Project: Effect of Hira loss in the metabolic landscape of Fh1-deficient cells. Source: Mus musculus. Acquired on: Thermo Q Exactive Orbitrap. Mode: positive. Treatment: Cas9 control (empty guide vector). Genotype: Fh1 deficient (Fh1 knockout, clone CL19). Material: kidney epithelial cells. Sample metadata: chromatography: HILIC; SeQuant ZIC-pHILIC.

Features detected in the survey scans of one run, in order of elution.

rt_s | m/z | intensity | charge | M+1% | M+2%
396 | 345.168 | 3.2e5 | - | - | -
396 | 316.161 | 2.7e5 | - | - | -
396 | 174.033 | 2.5e5 | - | - | -
396 | 405.172 | 2.1e5 | - | - | -
396 | 318.154 | 2.0e5 | - | - | -
397 | 102.128 | 9.4e5 | - | - | -
397 | 244.190 | 2.0e5 | - | - | -
398 | 189.123 | 4.9e5 | - | - | -
398 | 428.275 | 4.6e5 | - | - | -
398 | 98.984 | 4.1e5 | - | - | -
398 | 275.258 | 2.8e5 | - | - | -
398 | 578.273 | 2.4e5 | - | - | -
399 | 270.148 | 8.3e5 | - | - | -
399 | 258.153 | 2.8e5 | - | - | -
401 | 323.174 | 1.1e6 | - | - | -
401 | 276.195 | 6.9e5 | - | - | -
401 | 196.080 | 4.0e5 | - | - | -
401 | 242.158 | 2.1e5 | - | - | -
402 | 117.066 | 2.0e5 | - | - | -
403 | 381.179 | 3.8e5 | - | - | -
404 | 339.158 | 3.8e5 | - | - | -
404 | 109.076 | 3.0e5 | - | - | -
404 | 461.138 | 2.3e5 | - | - | -
404 | 760.582 | 2.3e5 | - | - | -
405 | 760.219 | 2.0e5 | - | - | -
406 | 656.251 | 6.7e5 | 1 | 26 | -
406 | 212.012 | 2.2e5 | - | - | -
406 | 167.081 | 2.1e5 | - | - | -
408 | 128.070 | 2.0e6 | - | - | -
408 | 229.118 | 3.8e5 | - | - | -
409 | 425.177 | 5.0e5 | - | - | -
409 | 396.168 | 3.3e5 | - | - | -
409 | 212.073 | 3.2e5 | - | - | -
409 | 204.087 | 2.8e5 | - | - | -
409 | 370.185 | 2.2e5 | - | - | -
410 | 212.118 | 4.2e5 | - | - | -
410 | 182.071 | 3.2e5 | - | - | -
411 | 235.080 | 8.3e5 | - | - | -
411 | 98.984 | 3.9e5 | - | - | -
411 | 216.095 | 2.0e5 | - | - | -
412 | 236.073 | 5.6e5 | - | - | -
412 | 232.117 | 3.7e5 | - | - | -
412 | 564.290 | 3.7e5 | 1 | 23 | -
412 | 148.042 | 3.4e5 | - | - | -
412 | 240.142 | 3.1e5 | - | - | -
412 | 243.133 | 2.2e5 | - | - | -
412 | 225.123 | 2.2e5 | - | - | -
413 | 339.620 | 5.7e5 | - | - | -
413 | 506.205 | 3.5e5 | - | - | -
413 | 732.552 | 2.1e5 | - | - | -
414 | 400.143 | 3.0e5 | - | - | -
414 | 213.112 | 2.8e5 | - | - | -
414 | 207.639 | 2.0e5 | - | - | -
416 | 212.111 | 6.6e5 | - | - | -
416 | 203.052 | 4.6e5 | - | - | -
416 | 145.049 | 4.1e5 | - | - | -
416 | 146.165 | 3.7e5 | - | - | -
416 | 198.097 | 3.4e5 | - | - | -
416 | 91.054 | 3.3e5 | - | - | -
416 | 386.145 | 2.9e5 | - | - | -
416 | 127.039 | 2.9e5 | - | - | -
416 | 224.111 | 2.6e5 | - | - | -
416 | 249.184 | 2.5e5 | - | - | -
416 | 162.103 | 2.5e5 | - | - | -
417 | 250.050 | 2.0e6 | - | - | -
417 | 365.206 | 1.0e6 | - | - | -
417 | 180.086 | 1.0e6 | - | - | -
417 | 336.180 | 4.6e5 | - | - | -
417 | 246.133 | 3.8e5 | - | - | -
417 | 212.176 | 2.6e5 | - | - | -
417 | 163.060 | 2.2e5 | - | - | -
417 | 85.028 | 2.0e5 | - | - | -
418 | 121.065 | 3.5e5 | - | - | -
418 | 438.178 | 3.1e5 | - | - | -
418 | 228.195 | 2.7e5 | - | - | -
418 | 183.101 | 2.2e5 | - | - | -
419 | 213.094 | 1.9e6 | - | - | -
419 | 183.078 | 7.0e5 | - | - | -
419 | 275.103 | 4.4e5 | - | - | -
419 | 332.185 | 4.4e5 | - | - | -
419 | 505.220 | 3.0e5 | - | - | -
419 | 204.063 | 2.7e5 | - | - | -
419 | 199.108 | 2.5e5 | - | - | -
419 | 212.056 | 2.3e5 | - | - | -
420 | 251.000 | 1.2e6 | - | - | -
420 | 212.108 | 1.1e6 | - | - | -
420 | 88.076 | 1.1e6 | - | - | -
420 | 158.081 | 5.9e5 | - | - | -
420 | 302.070 | 5.1e5 | - | - | -
420 | 163.109 | 4.0e5 | - | - | -
420 | 280.121 | 3.7e5 | - | - | -
420 | 437.132 | 3.4e5 | - | - | -
420 | 206.081 | 3.1e5 | - | - | -
420 | 235.154 | 3.0e5 | - | - | -
420 | 190.050 | 2.6e5 | - | - | -
420 | 421.199 | 2.2e5 | - | - | -
420 | 175.108 | 2.2e5 | - | - | -
420 | 302.138 | 2.0e5 | - | - | -
421 | 147.044 | 2.4e6 | 1 | 13 | -
421 | 212.078 | 7.1e5 | - | - | -
421 | 212.114 | 3.8e5 | - | - | -
421 | 72.081 | 2.9e5 | - | - | -
421 | 292.035 | 2.8e5 | - | - | -
421 | 91.054 | 2.6e5 | - | - | -
421 | 210.113 | 2.2e5 | - | - | -
421 | 240.123 | 2.1e5 | - | - | -
421 | 176.092 | 2.1e5 | - | - | -
423 | 223.107 | 1.6e6 | - | - | -
423 | 227.139 | 2.5e5 | - | - | -
423 | 218.102 | 2.5e5 | - | - | -
423 | 308.196 | 2.1e5 | - | - | -
424 | 162.107 | 5.7e5 | - | - | -
424 | 140.011 | 3.2e5 | - | - | -
424 | 164.070 | 3.0e5 | - | - | -
424 | 154.086 | 2.4e5 | - | - | -
425 | 137.079 | 1.1e6 | - | - | -
425 | 118.065 | 7.6e5 | - | - | -
425 | 182.073 | 7.1e5 | - | - | -
425 | 182.074 | 7.1e5 | - | - | -
425 | 212.075 | 4.1e5 | - | - | -
425 | 87.044 | 3.1e5 | - | - | -
425 | 366.210 | 2.3e5 | - | - | -
425 | 369.213 | 2.3e5 | - | - | -
425 | 212.014 | 2.2e5 | - | - | -
426 | 168.069 | 5.6e5 | - | - | -
426 | 226.107 | 5.2e5 | - | - | -
426 | 98.984 | 4.4e5 | - | - | -
426 | 141.066 | 3.6e5 | - | - | -
426 | 410.182 | 2.2e5 | - | - | -
427 | 88.076 | 1.3e6 | - | - | -
427 | 137.060 | 2.1e5 | - | - | -
428 | 193.095 | 6.5e5 | - | - | -
428 | 212.060 | 4.8e5 | - | - | -
428 | 212.128 | 4.1e5 | - | - | -
428 | 226.045 | 3.7e5 | - | - | -
428 | 126.136 | 3.2e5 | - | - | -
429 | 160.133 | 1.9e6 | 1 | 9 | -
429 | 158.154 | 4.5e5 | - | - | -
431 | 212.081 | 1.2e6 | - | - | -
431 | 308.090 | 2.5e5 | - | - | -
431 | 612.181 | 2.4e5 | - | - | -
432 | 121.065 | 2.5e5 | - | - | -
433 | 150.058 | 3.1e5 | - | - | -
433 | 212.069 | 2.5e5 | - | - | -
434 | 178.122 | 5.5e5 | - | - | -
434 | 79.228 | 3.5e5 | - | - | -
434 | 212.117 | 3.0e5 | - | - | -
435 | 79.450 | 2.8e5 | - | - | -
436 | 79.006 | 3.0e5 | - | - | -
436 | 388.253 | 2.3e5 | - | - | -
436 | 220.182 | 2.0e5 | - | - | -
438 | 79.021 | 1.6e6 | - | - | -
438 | 144.102 | 8.4e5 | - | - | -
438 | 172.097 | 3.4e5 | - | - | -
439 | 212.063 | 2.7e5 | - | - | -
439 | 212.068 | 2.2e5 | - | - | -
440 | 212.130 | 2.7e5 | - | - | -
440 | 392.050 | 2.0e5 | - | - | -
443 | 287.043 | 5.5e5 | - | - | -
443 | 120.081 | 2.7e5 | - | - | -
445 | 88.076 | 6.8e5 | - | - | -
445 | 718.057 | 4.9e5 | - | - | -
446 | 707.074 | 1.5e6 | - | - | -
446 | 552.058 | 1.1e6 | - | - | -
446 | 716.059 | 9.9e5 | - | - | -
446 | 442.059 | 8.7e5 | - | - | -
446 | 555.055 | 5.6e5 | - | - | -
447 | 79.021 | 1.6e6 | - | - | -
447 | 336.052 | 1.2e6 | - | - | -
447 | 656.068 | 4.2e5 | - | - | -
447 | 447.050 | 2.4e5 | - | - | -
448 | 446.053 | 2.4e6 | - | - | -
448 | 342.044 | 8.6e5 | - | - | -
448 | 495.062 | 7.0e5 | - | - | -
448 | 283.049 | 5.2e5 | - | - | -
448 | 603.064 | 4.8e5 | 1 | 42 | -
448 | 389.056 | 3.9e5 | - | - | -
449 | 497.059 | 2.3e6 | 1 | 6 | -
449 | 444.056 | 2.2e6 | - | - | -
449 | 340.046 | 2.1e6 | - | - | -
449 | 448.050 | 1.7e6 | - | - | -
449 | 721.053 | 1.0e6 | - | - | -
449 | 285.046 | 1.0e6 | - | - | -
449 | 605.061 | 9.8e5 | 1 | 21 | 82
449 | 503.050 | 9.5e5 | - | - | -
449 | 553.057 | 9.2e5 | - | - | -
449 | 554.055 | 8.1e5 | - | - | -
449 | 393.050 | 8.0e5 | - | - | -
449 | 660.062 | 6.8e5 | - | - | -
449 | 79.228 | 6.0e5 | - | - | -
449 | 551.060 | 5.9e5 | - | - | -
449 | 662.059 | 5.8e5 | - | - | -
449 | 79.007 | 5.4e5 | - | - | -
449 | 609.055 | 5.3e5 | - | - | -
449 | 550.061 | 5.0e5 | - | - | -
449 | 556.052 | 5.0e5 | 1 | 18 | 37
449 | 79.450 | 4.9e5 | - | - | -
449 | 395.047 | 4.2e5 | - | - | -
449 | 505.047 | 4.0e5 | - | - | -
449 | 418.553 | 3.0e5 | - | - | -
